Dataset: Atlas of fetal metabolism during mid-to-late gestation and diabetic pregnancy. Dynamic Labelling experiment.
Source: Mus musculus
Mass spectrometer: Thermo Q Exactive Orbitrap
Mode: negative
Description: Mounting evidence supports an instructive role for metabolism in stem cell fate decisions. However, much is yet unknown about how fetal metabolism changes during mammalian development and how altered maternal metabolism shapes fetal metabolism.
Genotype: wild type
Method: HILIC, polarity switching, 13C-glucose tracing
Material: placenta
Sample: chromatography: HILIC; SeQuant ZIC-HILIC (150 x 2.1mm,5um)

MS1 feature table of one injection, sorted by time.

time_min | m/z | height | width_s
0.26 | 97.0393 | 8.5e3 | 26
0.48 | 166.0588 | 2.7e4 | 16
0.59 | 154.9582 | 8.4e3 | 76
0.65 | 145.0499 | 2.6e4 | 72
0.65 | 171.9589 | 1.0e4 | 63
0.65 | 108.0553 | 9.6e3 | 46
0.65 | 202.0718 | 8.6e3 | 30
0.70 | 387.0004 | 1.0e4 | 59
0.76 | 625.0993 | 8.9e3 | 76
0.87 | 177.0770 | 8.9e3 | 66
0.87 | 321.8941 | 8.8e3 | 62
0.92 | 188.0917 | 9.3e3 | 69
0.98 | 167.0524 | 2.9e4 | 16
1.03 | 343.0623 | 1.8e4 | 63
1.03 | 155.9456 | 1.5e4 | 69
1.03 | 125.8986 | 1.3e4 | 49
1.03 | 411.0884 | 9.8e3 | 59
1.14 | 108.0441 | 8.5e3 | 40
1.20 | 166.0645 | 9.4e3 | 69
1.31 | 135.0550 | 9.3e3 | 20
1.36 | 167.0525 | 2.6e4 | 29
1.36 | 264.0047 | 1.0e4 | 20
1.42 | 246.0564 | 1.9e5 | 29
1.42 | 208.9335 | 9.3e4 | 26
1.42 | 196.0639 | 9.0e4 | 29
1.42 | 232.9237 | 6.8e4 | 39
1.42 | 224.0119 | 6.8e4 | 33
1.42 | 210.9305 | 4.2e4 | 26
1.42 | 227.0558 | 3.6e4 | 30
1.42 | 316.8788 | 2.6e4 | 26
1.42 | 286.9113 | 2.5e4 | 26
1.42 | 226.0088 | 2.4e4 | 26
1.42 | 256.9121 | 1.3e4 | 26
1.42 | 288.9082 | 1.3e4 | 16
1.42 | 229.0529 | 1.2e4 | 20
1.42 | 330.9181 | 1.1e4 | 20
1.42 | 92.9266 | 1.0e4 | 13
1.42 | 233.9233 | 9.9e3 | 26
1.47 | 417.1788 | 3.2e4 | 29
1.47 | 328.1672 | 2.1e4 | 26
